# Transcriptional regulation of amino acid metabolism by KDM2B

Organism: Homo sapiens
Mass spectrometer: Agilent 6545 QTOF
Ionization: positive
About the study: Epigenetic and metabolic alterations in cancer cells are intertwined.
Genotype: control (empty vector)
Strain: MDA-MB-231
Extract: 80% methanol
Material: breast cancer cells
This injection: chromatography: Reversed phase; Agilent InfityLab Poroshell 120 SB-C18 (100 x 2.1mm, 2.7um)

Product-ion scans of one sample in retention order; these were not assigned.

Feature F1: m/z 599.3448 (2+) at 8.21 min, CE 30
84.081 378
86.097 168
88.040 71
101.072 137
129.102 999
152.057 113
183.150 86
184.108 132
198.124 77
209.091 257
211.145 114
225.135 72
226.118 215
239.150 250
240.134 369
243.145 167
257.161 69
260.195 308
339.202 224
354.178 109
355.160 93
370.244 101
371.226 141
372.191 169
388.254 105
583.273 82
810.440 105
955.527 98

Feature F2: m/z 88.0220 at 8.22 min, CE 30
56.050 46
60.082 22
68.050 22
69.071 111
70.066 999
72.999 131

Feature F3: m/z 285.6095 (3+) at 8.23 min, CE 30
61.931 22
71.764 37
84.081 26
86.120 24
125.059 33
126.819 28
140.144 999
141.147 89
165.090 115
191.046 24
195.184 22
205.123 25
251.129 63
263.227 23
269.137 69
294.244 21
302.280 47
302.784 42
371.851 26
464.420 285
465.429 102
487.024 23
490.436 51
576.545 89
577.544 36
603.552 163
604.546 52
797.553 24

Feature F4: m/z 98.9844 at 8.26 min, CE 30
55.055 14
56.050 7
70.066 11
71.050 15
79.055 7
83.014 12
98.985 999

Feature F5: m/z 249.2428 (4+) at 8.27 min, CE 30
69.752 70
84.081 27
97.735 21
140.144 999
141.147 68
161.097 46
204.137 24
245.718 24
285.611 23
302.279 114
302.784 36
315.291 27
351.301 27
358.343 163
358.846 96
359.349 25
371.851 23
464.417 252
465.425 56
490.437 66
576.548 173
577.547 59
602.563 33
603.549 53
604.560 27

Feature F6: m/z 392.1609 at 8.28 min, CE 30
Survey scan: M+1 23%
57.071 21
71.086 24
149.023 131
263.044 77
374.153 982
375.157 129
392.158 999

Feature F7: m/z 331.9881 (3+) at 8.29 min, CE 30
84.081 23
98.984 37
140.144 999
141.147 92
167.107 22
169.087 27
237.114 28
255.124 25
371.851 112
372.349 51
427.916 129
428.412 72
428.915 21
464.419 33
490.438 21
576.549 29
603.549 185
604.561 66
629.577 30
715.674 206
716.692 99
717.676 21
741.693 38
742.689 56

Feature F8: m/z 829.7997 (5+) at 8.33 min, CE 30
288.118 244
295.103 63
316.115 999
317.115 149
387.153 671
388.153 118
486.220 75
525.242 91
882.933 57
1002.158 86
1002.519 84
1017.066 70
1017.558 86
1026.546 65
1035.210 76
1057.878 57
1058.205 62
1058.891 59
1079.548 62
1090.873 75
1109.212 83
1115.546 148
1148.228 91
1148.560 101
1171.910 97
1186.621 84
2224.320 56
3354.167 60

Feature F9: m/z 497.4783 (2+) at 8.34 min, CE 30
84.081 23
89.527 20
97.736 45
132.465 21
140.144 999
141.147 40
145.581 21
155.084 20
235.084 23
257.247 21
280.160 22
440.924 31
441.416 91
441.918 43
497.477 108
603.547 57
629.574 30
715.687 58
742.692 219
743.685 81
744.706 28
768.709 23
854.816 315
855.807 137
880.847 26
881.815 31

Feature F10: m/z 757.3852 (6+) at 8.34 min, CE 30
310.846 411
316.116 548
372.464 424
536.106 447
804.433 803
856.946 545
1137.601 561
1205.610 610
1206.126 999

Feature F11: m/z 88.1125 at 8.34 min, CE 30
56.050 39
60.082 21
68.050 28
69.071 47
70.066 999
71.069 24
72.045 41
72.999 93

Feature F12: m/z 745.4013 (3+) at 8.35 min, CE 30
183.150 616
200.102 876
201.088 999
211.145 259
218.114 333
358.214 450
416.214 345
433.211 242
524.285 263
538.279 242
597.822 322
598.321 416
667.313 440
753.907 286
754.418 263
754.909 240
778.378 707
779.391 271
794.932 283
803.439 490
803.936 347
847.414 292
848.421 241
852.963 393
853.483 295
865.431 433
909.990 386
910.485 369

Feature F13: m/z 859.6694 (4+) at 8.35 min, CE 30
245.076 181
258.106 92
288.119 170
316.115 999
317.115 129
387.152 474
461.216 98
661.288 96
790.339 107
912.808 93
919.381 217
920.388 100
984.169 94
984.489 192
984.843 130
1017.521 179
1017.866 101
1018.432 186
1019.439 116
1041.525 88
1117.527 154
1159.604 156
1160.074 164
1160.616 114
1216.643 135
1246.567 232
1247.568 138
1375.641 91

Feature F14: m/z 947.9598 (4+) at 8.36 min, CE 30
288.118 232
301.151 151
316.115 999
317.115 165
387.153 542
388.152 123
700.337 74
814.387 96
943.426 83
1014.448 108
1015.467 86
1058.220 65
1096.525 84
1101.910 65
1102.215 85
1102.539 68
1135.565 59
1143.512 97
1144.509 73
1272.550 148
1273.534 107
1327.676 72
1336.677 73
1337.178 70
1371.625 108
1372.594 93
1470.706 84
1599.718 89

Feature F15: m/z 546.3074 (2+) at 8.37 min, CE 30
84.081 59
86.097 999
87.101 39
129.102 240
136.076 119
157.134 571
158.138 29
185.128 291
187.108 30
199.181 38
204.134 137
242.187 46
244.093 89
249.159 57
278.113 95
315.132 176
317.218 53
388.254 43
391.195 38
407.153 81
428.211 59
461.169 71
478.197 95
591.278 68
631.334 62
794.406 121
795.400 44
907.470 43

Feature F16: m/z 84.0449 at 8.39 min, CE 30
53.003 6
55.055 53
56.050 190
71.953 7
84.045 999

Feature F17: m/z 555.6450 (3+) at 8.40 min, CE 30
136.075 824
165.055 224
182.080 239
213.650 180
410.247 221
419.576 229
419.748 285
420.246 271
447.944 346
448.277 188
485.955 196
489.285 231
495.614 519
495.948 592
501.296 886
501.624 565
501.956 193
524.820 176
538.824 418
539.323 344
555.650 999
606.355 326
620.357 595
620.855 476
662.904 358
676.898 235
733.915 223
734.405 239

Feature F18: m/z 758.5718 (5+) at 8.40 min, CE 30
286.101 78
288.116 336
301.151 164
316.115 999
317.115 165
387.153 678
388.153 197
700.339 105
714.327 82
814.392 130
815.385 98
841.132 73
862.445 90
930.481 92
943.429 123
963.476 100
1002.519 109
1017.066 133
1019.841 106
1034.831 113
1035.178 89
1035.526 119
1058.205 184
1058.891 99
1059.185 154
1073.051 83
1096.568 100
2056.548 86

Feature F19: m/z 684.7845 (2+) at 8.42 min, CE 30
104.053 250
130.065 305
132.080 162
133.062 706
136.076 590
159.093 999
185.057 132
186.088 256
187.086 142
188.068 147
212.068 165
213.049 292
214.117 178
216.114 254
229.095 141
230.078 564
233.093 131
244.107 586
246.091 139
247.105 827
251.102 170
257.126 142
279.095 319
284.102 148
317.131 117
399.129 150
432.153 146
595.211 168

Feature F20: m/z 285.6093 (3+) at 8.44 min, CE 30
72.892 40
84.081 41
95.086 44
109.101 56
123.014 38
140.144 999
141.147 80
148.227 42
165.091 43
245.722 44
251.129 50
257.874 47
299.626 42
302.285 62
346.970 40
355.707 39
356.433 45
358.343 71
358.845 39
464.418 257
465.425 66
490.436 81
543.264 39
576.545 129
592.110 43
603.547 134
606.327 43
817.155 51

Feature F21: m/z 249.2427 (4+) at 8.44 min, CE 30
72.330 24
84.081 30
95.086 23
140.144 999
141.147 102
145.967 21
158.117 22
161.097 43
204.140 26
245.722 44
267.047 27
302.280 137
302.784 61
315.291 29
351.294 49
358.344 187
358.844 94
359.349 44
371.851 23
464.419 286
465.426 75
490.436 59
576.545 130
577.544 36
602.549 44
603.547 55
604.560 21

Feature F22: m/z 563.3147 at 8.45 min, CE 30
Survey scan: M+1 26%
154.890 42
292.125 45
349.181 360
375.165 73
390.902 42
393.169 999
394.177 106

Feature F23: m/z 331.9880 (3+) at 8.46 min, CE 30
84.081 30
98.985 47
140.144 999
141.147 85
169.087 46
371.356 22
371.851 118
372.347 44
427.916 117
428.411 83
464.417 40
490.439 25
576.542 23
603.549 178
604.561 72
629.575 26
715.673 203
716.690 92
741.695 45
742.690 46

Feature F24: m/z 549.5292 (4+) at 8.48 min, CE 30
168.552 388
219.301 467
235.180 657
287.151 501
303.399 425
314.750 449
353.856 477
425.266 720
461.413 520
554.310 595
559.772 693
560.275 565
625.341 742
636.310 607
636.813 518
641.302 645
665.339 816
682.376 675
696.384 445
783.410 999
855.758 472
1971.282 493

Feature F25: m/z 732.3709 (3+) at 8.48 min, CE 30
156.078 138
207.367 130
258.658 113
278.002 123
425.266 202
618.793 211
627.810 318
628.303 191
636.310 166
636.813 279
646.353 588
650.314 174
665.339 551
696.384 206
783.407 999
784.409 259
896.500 203
897.493 168
2197.405 158

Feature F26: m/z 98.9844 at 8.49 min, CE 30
53.039 5
56.050 6
70.066 9
71.050 19
79.055 9
81.071 13
83.086 10
98.985 999

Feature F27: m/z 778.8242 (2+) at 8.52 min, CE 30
120.065 263
130.065 296
132.080 219
136.077 999
159.092 773
184.070 177
186.088 352
189.087 300
202.081 250
207.096 227
212.068 348
216.114 243
229.092 583
233.093 343
244.108 542
246.091 204
251.102 346
257.126 208
279.100 838
301.127 223
316.127 358
317.126 183
358.150 239
371.172 192
418.162 284
432.153 252
479.159 183
550.199 219

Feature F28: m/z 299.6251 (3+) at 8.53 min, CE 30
83.086 26
89.060 90
111.282 26
113.060 36
115.798 26
133.087 96
140.144 999
141.147 57
177.111 31
179.106 143
199.370 25
237.148 92
247.134 53
265.145 32
272.856 53
283.263 49
323.305 95
367.329 50
379.369 76
393.339 43
434.574 33
506.467 260
507.463 96
618.588 130
619.596 39
645.606 75

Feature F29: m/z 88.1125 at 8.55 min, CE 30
56.050 52
60.082 27
69.071 42
70.066 999
71.069 25
72.045 33
72.999 105

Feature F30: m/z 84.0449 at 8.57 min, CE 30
55.055 60
56.050 193
56.966 6
71.952 9
84.045 999
